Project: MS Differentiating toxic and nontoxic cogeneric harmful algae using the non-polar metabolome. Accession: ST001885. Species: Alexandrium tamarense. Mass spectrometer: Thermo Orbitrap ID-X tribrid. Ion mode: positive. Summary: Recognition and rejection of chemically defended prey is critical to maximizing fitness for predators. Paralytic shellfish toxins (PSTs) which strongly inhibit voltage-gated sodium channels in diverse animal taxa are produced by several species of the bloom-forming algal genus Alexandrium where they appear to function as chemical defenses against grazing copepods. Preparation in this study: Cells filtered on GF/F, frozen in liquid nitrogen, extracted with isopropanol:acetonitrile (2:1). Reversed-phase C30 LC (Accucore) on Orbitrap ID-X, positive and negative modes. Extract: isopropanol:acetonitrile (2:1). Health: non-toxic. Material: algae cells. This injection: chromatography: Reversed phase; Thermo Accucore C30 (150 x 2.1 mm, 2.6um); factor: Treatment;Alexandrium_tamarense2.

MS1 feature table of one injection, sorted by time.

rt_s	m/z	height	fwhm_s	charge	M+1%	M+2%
271	640.530	1.4e6	5	1	58	-
271	897.644	6.6e5	7	-	-	-
271	1221.924	3.0e6	4	1	80	30
271	751.589	1.3e6	6	-	-	-
271	587.467	9.2e5	7	-	-	-
271	725.518	8.4e5	5	1	56	-
272	850.617	3.0e6	4	1	40	15
272	652.442	1.2e6	7	-	-	-
272	569.456	1.2e6	5	1	35	-
272	313.274	1.2e6	6	-	-	-
272	616.494	7.3e5	6	-	-	-
272	1242.984	1.6e6	4	1	106	42
272	1363.060	1.3e6	4	1	96	53
272	311.237	1.2e6	5	-	-	-
272	780.578	6.5e5	5	1	44	-
272	1216.969	6.2e5	4	1	66	-
273	720.562	4.1e6	4	1	54	12
273	750.586	3.9e6	4	-	-	-
273	173.448	1.0e6	7	-	-	-
274	651.439	2.2e6	7	-	-	-
274	632.544	1.0e6	6	1	40	-
274	832.647	9.7e5	5	-	-	-
274	848.588	8.3e5	4	1	40	-
274	536.467	6.3e5	4	-	-	-
274	618.509	7.3e5	8	-	-	-
274	674.516	6.7e5	6	1	48	-
275	972.692	9.5e5	4	1	71	-
275	921.574	8.4e5	4	1	71	-
275	756.599	1.6e6	5	1	45	-
276	424.451	9.6e5	5	1	30	-
276	610.184	2.4e6	4	1	37	27
276	339.289	8.9e5	5	1	24	-
276	774.609	7.4e5	4	1	52	-
276	706.541	7.0e5	4	1	52	-
277	830.593	7.3e5	6	1	67	-
277	661.480	2.3e6	7	1	52	10
277	780.635	9.3e5	6	1	53	24
277	908.661	6.7e5	4	1	54	-
278	1129.685	2.8e6	4	1	63	24
278	684.556	1.2e6	4	1	43	-
279	806.614	2.0e6	5	1	52	15
279	784.588	7.4e5	4	1	55	21
279	914.651	8.1e5	8	1	73	23
279	761.512	6.6e5	5	1	63	-
279	811.570	6.2e5	4	1	51	-
280	759.567	7.4e5	4	1	42	-
280	760.588	4.9e6	5	1	57	15
280	637.480	1.7e6	6	1	39	10
281	1004.755	1.3e6	4	1	90	30
281	1042.771	1.1e6	7	1	71	27
281	1018.770	8.3e5	4	1	72	33
281	704.523	7.9e5	6	1	40	-
281	962.708	7.4e5	5	1	70	-
281	958.677	2.4e6	7	1	78	23
281	934.677	1.8e6	5	1	64	22
281	1028.755	1.8e6	6	1	68	26
281	958.734	6.7e5	7	1	58	-
282	550.629	4.9e6	4	1	42	10
282	986.708	9.8e5	7	1	65	21
282	586.519	4.1e6	4	1	41	14
282	626.512	2.3e6	4	1	37	8
282	707.703	1.4e6	8	1	55	18
283	749.677	1.0e6	6	1	54	17
283	949.605	9.1e5	4	1	70	22
283	495.441	7.1e5	4	1	30	-
284	1047.877	4.5e6	3	1	71	23
284	1054.653	3.7e6	7	1	73	29
284	530.478	1.3e6	4	1	33	-
284	607.491	7.0e5	4	1	40	-
284	647.539	6.6e5	4	1	51	-
285	602.481	1.7e6	5	1	39	-
285	475.460	1.2e6	5	1	32	-
285	689.586	9.8e5	4	1	37	-
285	987.904	8.0e5	3	1	63	18
285	780.575	2.2e6	5	1	43	13
285	775.693	1.1e6	6	1	43	-
286	1123.909	1.1e6	3	1	73	27
286	498.536	2.0e6	6	1	41	-
286	526.567	1.3e6	4	1	42	-
286	830.651	7.6e5	4	-	-	-
286	647.503	6.4e5	2	-	-	-
287	1041.954	3.2e6	3	1	61	24
287	772.594	3.0e6	4	1	43	13
287	1117.985	3.0e6	4	1	93	39
287	843.755	2.5e6	4	1	48	12
287	693.506	1.1e6	4	1	47	-
287	1063.935	1.0e6	3	1	91	22
287	497.515	9.5e5	6	1	47	-
287	777.550	7.5e5	4	1	47	-
287	627.439	7.2e5	5	1	37	-
287	831.654	6.8e5	5	-	-	-
287	993.054	6.4e5	4	1	66	-
287	806.591	5.1e6	5	1	48	14
287	688.551	4.2e6	4	1	50	9
287	1199.940	3.0e6	4	1	75	33
287	1275.972	2.2e6	4	1	101	39
287	571.472	1.7e6	4	1	41	10
287	898.656	1.2e6	6	1	62	18
287	313.274	7.8e5	6	1	24	-
287	709.552	7.8e5	5	1	68	-
287	1352.003	7.4e5	4	1	84	48
288	710.572	4.7e6	6	1	50	15
288	589.483	3.3e6	4	1	36	9
288	665.514	2.0e6	5	1	69	10
288	337.274	1.2e6	5	1	24	-
288	634.541	1.7e6	6	-	-	-
288	776.550	9.3e5	4	-	-	-
288	703.470	8.7e5	6	1	40	-
289	1115.924	4.4e6	3	1	72	29
289	618.509	1.4e6	5	1	43	-
289	721.646	6.6e5	4	1	42	-
290	580.614	1.3e6	5	1	45	14
290	1268.956	1.2e6	4	1	85	43
290	1344.987	1.0e6	4	1	108	48
290	1301.987	9.0e5	4	1	76	39
290	566.598	2.1e6	5	1	45	-
290	1225.956	2.0e6	4	1	88	36
291	747.662	4.9e6	5	1	51	14
291	778.590	4.1e6	5	1	54	13
291	615.498	2.6e6	4	1	40	-
291	597.488	1.2e6	5	1	47	-
291	840.587	8.4e5	5	1	45	-
291	1294.972	2.8e6	4	1	92	39
291	736.543	2.6e6	6	1	45	12
291	1427.021	2.6e6	4	1	101	44
291	660.556	2.5e6	6	1	50	10
291	1141.940	1.4e6	4	1	76	35
291	1370.958	1.4e6	3	1	85	40
291	685.436	1.1e6	6	1	58	-
291	653.454	6.4e5	5	1	48	-
291	339.289	6.2e5	4	-	-	-
292	1413.005	4.7e6	4	1	99	56
292	1251.971	2.4e6	4	1	79	41
292	707.491	1.1e6	6	1	48	-
292	1102.849	6.4e5	4	1	109	-
292	767.584	1.5e6	5	-	-	-
292	1299.927	8.7e5	4	1	76	37
293	813.585	1.4e6	4	1	61	9
293	934.677	1.1e6	6	1	60	-
293	702.567	8.9e5	4	1	58	-
293	552.499	7.3e5	4	1	24	-
293	1018.771	6.2e5	4	1	75	-
293	964.666	1.0e6	15	-	-	-
293	1004.755	8.5e5	4	1	79	25
294	763.527	1.8e6	4	1	57	17
294	786.603	1.2e6	4	1	61	20
295	737.512	6.9e5	5	-	-	-
296	588.499	4.6e6	5	1	37	-
296	732.556	2.9e6	6	1	53	16
296	1030.771	1.7e6	7	1	78	24
296	1044.786	1.2e6	7	1	79	36
296	436.342	1.2e6	22	-	-	-
296	960.692	2.2e6	7	1	61	18
296	565.423	1.8e6	5	1	37	-
296	644.561	1.0e6	4	1	42	-
296	631.549	9.5e5	4	1	27	-
296	988.724	8.9e5	7	1	65	21
296	492.405	7.6e5	23	-	-	-
297	588.520	1.2e6	5	1	33	-
297	778.560	8.4e5	4	1	45	9
297	633.507	6.6e5	8	-	-	-
297	1054.771	1.6e6	4	1	77	25
297	1068.786	1.1e6	4	1	90	29
297	593.475	8.5e5	4	1	34	-
298	984.692	2.1e6	5	1	76	26
298	1151.940	1.2e6	4	1	72	29
298	1012.724	7.5e5	5	1	79	30
298	694.541	6.5e5	5	1	60	-
298	587.465	4.3e6	4	1	38	7
298	644.525	1.9e6	6	1	42	11
298	478.389	1.4e6	22	-	-	-
298	780.575	1.4e6	5	1	38	13
298	547.472	1.0e6	4	1	35	-
299	392.288	7.0e5	15	1	19	-
300	479.493	2.3e6	4	1	38	5
300	670.541	9.5e5	6	1	49	-
300	580.614	8.1e5	5	1	37	-
300	747.661	1.8e6	5	1	45	15
300	804.575	1.6e6	5	1	39	-
300	566.598	1.3e6	5	1	36	-
300	786.646	1.1e6	5	1	50	15
300	789.564	8.2e5	5	1	50	-
301	770.651	4.6e6	4	1	49	12
301	661.480	4.6e6	6	1	46	11
301	687.496	4.6e6	6	1	49	11
301	811.546	7.4e5	6	1	51	-
301	617.550	7.2e5	5	1	42	-
301	965.670	6.3e5	17	-	-	-
301	710.572	2.2e6	5	1	47	13
303	737.512	6.9e5	6	1	54	-
303	732.556	3.1e6	7	1	54	12
304	287.201	2.8e6	7	1	22	-
304	880.609	7.6e5	5	1	71	-
304	644.561	1.1e6	8	-	-	-
304	628.551	8.3e5	6	1	49	-
305	560.467	4.8e6	7	1	39	9
305	660.556	3.5e6	5	1	44	-
305	1251.971	2.9e6	4	1	80	41
305	692.619	2.7e6	4	1	50	12
305	615.498	2.5e6	4	-	-	-
